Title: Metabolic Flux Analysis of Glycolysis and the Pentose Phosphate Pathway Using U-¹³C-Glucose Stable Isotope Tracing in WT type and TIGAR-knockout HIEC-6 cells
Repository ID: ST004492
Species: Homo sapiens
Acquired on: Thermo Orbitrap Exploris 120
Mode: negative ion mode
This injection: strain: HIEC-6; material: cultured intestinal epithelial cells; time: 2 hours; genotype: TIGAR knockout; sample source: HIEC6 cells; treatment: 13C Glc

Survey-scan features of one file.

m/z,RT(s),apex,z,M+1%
192.8563,21,2.4e5,-,-
455.2318,21,2.1e5,-,-
482.2262,21,1.9e5,-,-
793.5023,21,1.7e5,1,64
449.1735,21,1.7e5,-,-
307.2642,22,7.3e5,1,28
613.5412,22,7.1e5,1,44
460.2238,22,4.5e5,-,-
331.2642,22,4.0e5,-,-
250.1449,22,3.3e5,-,-
641.5725,22,3.1e5,-,-
475.2620,22,2.9e5,-,-
697.4687,22,2.8e5,1,68
355.2644,22,2.6e5,-,-
413.1969,22,2.5e5,-,-
353.2156,22,2.5e5,-,-
404.1503,22,2.3e5,-,-
393.2777,22,2.1e5,-,-
840.4898,22,2.1e5,-,-
390.2399,22,1.9e5,-,-
367.2311,22,1.9e5,-,-
657.5042,22,1.9e5,-,-
117.9287,22,1.5e6,-,-
309.2800,22,1.3e6,1,17
239.0597,22,1.2e6,-,-
114.9341,22,7.9e5,-,-
658.5166,22,7.1e5,1,52
295.2642,22,6.3e5,-,-
337.3113,22,6.0e5,-,-
297.2799,22,3.4e5,-,-
333.2800,22,2.4e5,-,-
381.2410,22,2.3e5,-,-
407.1873,22,2.1e5,-,-
458.2083,22,2.0e5,-,-
70.8164,22,1.9e5,-,-
421.2029,22,1.8e5,-,-
167.1441,22,1.8e5,-,-
489.3255,22,1.8e5,-,-
332.2677,22,1.7e5,-,-
363.2516,22,1.6e6,1,22
293.1798,22,1.2e6,1,21
211.1340,22,7.4e5,-,-
630.4851,22,6.9e5,1,40
890.5913,22,5.4e5,1,58
297.0471,22,4.2e5,-,-
669.4372,22,3.9e5,-,-
353.2002,22,3.4e5,-,-
656.5007,22,2.5e5,-,-
409.2359,22,2.4e5,-,-
461.2940,22,2.0e5,-,-
240.0592,22,2.0e5,-,-
120.0316,22,1.9e5,-,-
867.5953,23,9.4e5,-,-
585.5099,23,6.6e5,1,25
73.0295,23,4.2e5,-,-
203.0740,23,3.2e5,-,-
852.6119,23,3.1e5,-,-
559.4706,23,2.9e5,-,-
846.6163,23,2.8e5,-,-
836.5446,23,2.1e5,-,-
383.1895,23,2.1e5,-,-
447.2703,23,2.0e5,-,-
295.2956,23,2.0e5,-,-
293.2487,23,1.6e5,-,-
155.0269,23,1.4e6,-,-
341.2697,23,6.5e5,1,29
157.0240,23,5.8e5,-,-
431.1946,23,4.9e5,-,-
289.0871,23,4.8e5,-,-
432.1923,23,4.5e5,-,-
395.2438,23,2.4e5,-,-
257.1395,23,1.9e5,-,-
821.6005,23,1.8e5,-,-
201.0710,23,1.1e6,-,-
309.1745,23,5.7e5,-,-
353.2099,23,5.1e5,-,-
892.6070,23,5.1e5,1,62
533.4552,23,5.0e5,1,47
450.3588,23,4.6e5,-,-
802.5603,23,4.2e5,-,-
561.4863,23,3.9e5,-,-
812.5443,23,3.8e5,-,-
805.5787,23,3.3e5,-,-
562.4897,23,2.6e5,-,-
397.2265,23,2.5e5,-,-
801.5759,23,2.2e5,-,-
317.1393,23,1.8e5,-,-
393.1717,23,1.6e5,-,-
249.1496,23,1.5e6,-,-
840.5761,23,1.4e6,1,46
770.5341,23,1.3e6,1,44
788.5446,23,1.3e6,1,54
864.5757,23,1.2e6,1,52
842.5922,23,8.6e5,1,74
868.6074,23,7.3e5,1,65
277.2173,23,6.8e5,-,-
335.2205,23,4.4e5,-,-
356.2628,23,3.9e5,-,-
158.0611,23,3.6e5,-,-
824.5811,23,3.3e5,1,58
850.5959,23,3.0e5,1,55
200.0120,23,3.0e5,-,-
422.3276,23,2.9e5,-,-
314.1679,23,2.8e5,-,-
373.0451,23,2.8e5,-,-
411.2389,23,2.7e5,-,-
847.6193,23,2.6e5,-,-
862.5603,23,2.6e5,-,-
210.1581,23,2.4e5,-,-
166.0510,23,2.4e5,-,-
419.2392,23,2.3e5,-,-
799.5605,23,2.3e5,-,-
773.5312,23,2.1e5,-,-
606.7717,23,2.1e5,-,-
112.9856,23,1.8e5,-,-
827.5969,23,1.8e5,-,-
90.7312,23,1.7e5,-,-
367.3580,23,1.7e5,-,-
299.2017,24,1.5e6,1,29
184.9843,24,9.9e5,-,-
838.5605,24,9.6e5,1,52
746.5132,24,7.5e5,1,47
764.5446,24,6.1e5,1,41
722.5129,24,5.3e5,1,51
830.5917,24,4.8e5,1,53
794.5330,24,4.6e5,1,45
193.0870,24,3.4e5,-,-
481.1636,24,2.6e5,-,-
291.2330,24,1.9e5,-,-
433.3323,24,1.9e5,-,-
746.5333,24,1.7e5,-,-
342.2471,24,8.4e5,1,28
370.2785,24,7.3e5,1,25
804.5760,24,5.1e5,-,-
768.5183,24,5.0e5,1,49
748.5495,24,2.5e5,-,-
355.1582,24,2.3e5,-,-
283.2280,24,2.0e5,-,-
697.3920,24,1.8e5,-,-
165.0409,24,8.8e5,-,-
239.2016,24,7.2e5,-,-
814.5608,24,6.9e5,1,83
690.4504,24,6.8e5,-,-
249.1861,24,5.0e5,-,-
354.2471,24,5.0e5,-,-
149.0096,24,4.0e5,-,-
789.5265,24,3.5e5,-,-
720.5184,24,3.1e5,1,63
776.5448,24,3.0e5,-,-
720.4973,24,2.7e5,-,-
323.1688,24,2.7e5,-,-
323.2204,24,2.5e5,-,-
803.5639,24,2.2e5,-,-
580.2681,24,1.9e5,-,-
434.2372,24,1.6e5,-,-
251.2017,24,8.9e5,1,20
762.5289,24,7.8e5,1,52
299.0265,24,7.5e5,-,-
748.5281,24,6.7e5,1,51
309.2047,24,6.3e5,1,22
762.5078,24,4.4e5,1,38
796.5495,24,3.7e5,1,56
772.5282,24,3.5e5,-,-
152.0353,24,2.9e5,-,-
766.5393,24,2.5e5,1,57
309.1531,24,2.2e5,-,-
734.4612,24,2.1e5,-,-
505.4239,24,1.7e5,-,-
666.4506,25,1.0e6,1,52
365.1394,25,8.3e5,-,-
722.5341,25,6.7e5,1,46
283.1105,25,5.3e5,-,-
237.1861,25,4.4e5,-,-
328.2312,25,4.3e5,-,-
793.5721,25,3.2e5,-,-
742.5386,25,2.5e5,-,-
774.5444,25,2.4e5,-,-
445.1868,25,2.3e5,-,-
738.5076,25,1.7e5,-,-
225.1860,25,1.3e6,1,19
299.2592,25,9.5e5,1,21
788.5232,25,5.9e5,-,-
295.2280,25,5.9e5,1,30
149.0608,25,4.3e5,-,-
298.1296,25,3.6e5,-,-
223.1704,25,3.3e5,-,-
691.4535,25,3.0e5,-,-
556.2680,25,3.0e5,-,-
664.4349,25,2.8e5,1,47
692.4659,25,2.2e5,-,-
786.5291,25,1.9e5,-,-
125.0972,25,1.9e5,-,-
399.2177,25,1.7e5,-,-
135.0452,25,1.6e6,-,-
195.1391,25,1.4e6,1,11
160.9360,25,1.2e6,-,-
239.1289,25,7.5e5,-,-
144.0455,25,4.7e5,-,-
357.1495,25,3.0e5,-,-
150.0019,25,2.4e5,-,-
319.2278,25,2.2e5,-,-
169.0870,25,2.0e5,-,-
317.2123,25,1.7e5,-,-
269.2122,26,1.3e6,1,20
151.0401,26,5.8e5,-,-
185.1546,26,4.0e5,-,-
136.0166,26,2.4e5,-,-
285.2435,26,2.0e5,-,-
138.0196,26,1.1e6,-,-
168.9894,26,8.1e5,-,-
211.1703,26,7.1e5,1,13
248.9733,26,4.7e5,-,-
207.1391,26,3.6e5,-,-
223.1340,26,2.5e5,-,-
197.0204,26,2.3e5,-,-
293.2123,26,1.9e5,-,-
255.1967,26,1.9e5,-,-
235.1703,26,2.3e5,-,-
277.1809,26,1.8e5,-,-
273.1708,26,1.8e5,-,-
271.2279,26,1.1e6,-,-
224.0565,26,1.9e5,-,-
225.0720,27,9.9e5,-,-
708.4458,27,2.8e5,-,-
311.2228,27,2.3e5,-,-
761.5817,27,7.9e5,1,48
197.1547,27,6.9e5,1,16
759.5657,27,6.3e5,1,46
369.0564,27,4.1e5,-,-
272.2312,27,1.7e5,-,-
142.9249,27,4.3e5,-,-
608.3572,27,2.5e5,1,32
277.1446,28,5.2e5,1,19
733.5503,28,4.4e5,1,53
84.9906,28,3.1e5,-,-
582.3416,28,1.8e5,1,37
241.1810,28,1.7e5,-,-
313.2385,28,1.7e5,-,-
194.9058,28,9.8e5,-,-
630.3413,28,5.1e5,1,34
183.0047,28,1.3e6,1,7
251.1653,28,6.3e5,1,15
241.0731,28,3.9e5,-,-
353.0489,28,2.4e5,1,24
273.1272,29,2.7e5,-,-
309.1704,29,2.5e5,-,-
227.1653,29,2.4e5,-,-
236.0963,29,2.3e5,-,-
162.9824,29,7.5e5,-,-
165.8373,29,5.5e5,-,-
163.8403,29,5.4e5,-,-
167.8344,29,1.8e5,-,-
194.9058,29,1.1e6,-,-
141.0169,29,9.6e5,-,-
236.1054,29,9.0e5,1,16
183.1390,29,5.0e5,1,14
393.1011,29,1.6e5,-,-
293.1758,29,1.8e6,1,18
221.1547,29,6.1e5,1,20
158.1267,29,5.4e5,-,-
556.3049,29,1.8e5,1,47
160.9358,30,1.5e6,-,-
554.2893,30,1.1e6,-,-
117.9287,30,1.1e6,-,-
225.0076,30,5.3e5,-,-
98.9491,30,3.5e5,-,-
99.0088,30,2.3e5,-,-
472.2188,30,1.9e5,1,25
610.2765,30,1.8e5,1,27
239.1263,30,4.8e5,1,17
506.2888,30,5.5e5,1,26
834.5294,30,3.4e5,-,-
414.2134,31,8.8e5,1,21
213.1496,31,4.6e5,-,-
555.2928,31,3.6e5,-,-
169.1234,31,2.4e5,-,-
167.0201,31,1.8e5,-,-
135.8948,31,4.3e5,-,-
172.0404,31,2.3e5,-,-
887.5531,31,1.8e5,-,-
187.0070,32,1.7e6,1,7
143.1078,32,1.7e6,1,12
269.1395,32,5.1e5,1,15
142.9250,32,4.1e5,-,-
835.5329,32,1.8e5,-,-
72.9931,32,1.7e5,-,-
527.2611,32,3.1e5,-,-
640.2925,32,2.2e5,-,-
538.3515,32,2.1e5,-,-
883.5342,32,1.1e6,1,56
225.1496,32,3.1e5,-,-
664.3812,32,2.8e5,1,32
289.1657,32,2.8e5,-,-
270.2075,32,2.2e5,-,-
583.3602,32,2.1e5,-,-
273.1344,32,2.0e5,-,-
117.9287,32,1.0e6,-,-
885.5500,32,9.1e5,1,56
628.3624,32,7.8e5,1,32
558.3336,32,3.0e5,1,36
557.3202,32,2.5e5,-,-
628.1983,32,2.1e5,1,43
909.5500,32,1.8e5,1,63
596.3935,32,1.6e5,-,-
329.2334,33,1.2e6,1,20
526.2576,33,1.0e6,-,-
297.1343,33,9.0e5,1,14
626.3463,33,8.7e5,1,39
555.2728,33,7.9e5,1,38
604.3626,33,6.0e5,1,41
135.8948,33,5.2e5,-,-
563.3466,33,3.3e5,1,37
556.3175,33,3.1e5,-,-
201.1496,33,1.9e5,-,-
638.2766,33,1.8e5,1,45
602.3464,33,1.3e6,1,39
506.3252,33,1.0e6,1,25
508.3409,33,9.4e5,1,27
568.3621,33,7.7e5,1,30
537.3310,33,6.1e5,1,24
509.2884,33,4.5e5,1,34
530.3012,33,4.3e5,1,24
636.3495,33,3.7e5,1,39
565.3623,33,3.6e5,1,31
662.3652,33,2.7e5,-,-
201.1133,33,2.7e5,-,-
215.1653,33,2.4e5,-,-
353.0697,33,2.3e5,-,-
335.1478,33,1.9e5,-,-
256.1918,33,1.7e5,-,-
608.3934,33,1.7e5,-,-
552.3307,33,1.8e6,1,30
464.3146,33,1.0e6,1,27
462.2990,33,9.2e5,1,20
401.0878,33,8.2e5,1,23
578.3464,33,7.3e5,1,34
199.1340,33,6.1e5,1,15
540.3307,33,5.0e5,1,29
566.3463,33,4.1e5,1,48
600.3310,33,4.0e5,-,-
514.3246,33,3.2e5,-,-
540.3670,33,3.2e5,-,-
258.9723,33,3.1e5,-,-
612.2610,33,3.0e5,1,29
435.2516,33,2.1e5,-,-
255.1602,33,2.1e5,-,-
409.2360,33,2.1e5,-,-
566.3828,33,1.9e5,-,-
295.1551,33,1.8e5,-,-
155.1078,33,1.8e5,-,-
237.1496,33,1.7e5,-,-
287.2228,33,1.7e5,-,-
487.3058,33,1.6e5,-,-
436.2833,33,1.5e6,1,23
193.0904,33,1.3e6,1,6
526.2943,33,1.2e6,1,33
498.2627,33,8.6e5,1,28
452.2783,33,8.3e5,1,23
187.1339,33,6.2e5,-,-
526.3144,33,5.9e5,1,34
185.1183,33,5.2e5,-,-
177.0921,33,4.6e5,-,-
172.9914,33,3.6e5,-,-
94.0298,33,3.3e5,-,-
221.0819,33,3.2e5,-,-
173.1183,33,3.0e5,-,-
365.1176,33,2.9e5,-,-
349.1058,33,2.9e5,-,-
502.2942,33,2.8e5,1,38
476.2783,33,2.5e5,-,-
149.0608,33,2.4e5,-,-
181.0506,33,2.1e5,-,-
466.2939,33,2.1e5,-,-
241.1446,33,2.0e5,-,-
287.1402,33,2.0e5,-,-
197.1183,33,1.8e5,-,-
345.2282,33,1.7e5,-,-
444.2238,33,1.7e5,-,-
391.2854,33,1.6e5,-,-
285.1261,34,6.9e5,-,-
134.0472,34,5.2e5,-,-
498.2893,34,5.0e5,1,25
329.1905,34,4.6e5,-,-
450.2626,34,3.7e5,-,-
664.4195,34,2.6e5,1,41
296.0823,34,2.3e5,-,-
690.4349,34,1.9e5,-,-
225.1609,34,1.8e5,-,-
100.9336,34,1.6e5,-,-
141.0170,34,1.3e6,-,-
248.0800,34,2.3e5,-,-
192.0489,34,9.4e5,-,-
74.0070,34,3.2e5,-,-
380.2207,34,3.1e5,1,23
333.0915,34,1.7e5,-,-
433.0167,34,4.7e5,1,22
389.0269,34,3.5e5,1,18
289.1016,34,3.2e5,1,24
114.9341,35,5.1e5,-,-
163.8403,35,4.2e5,-,-
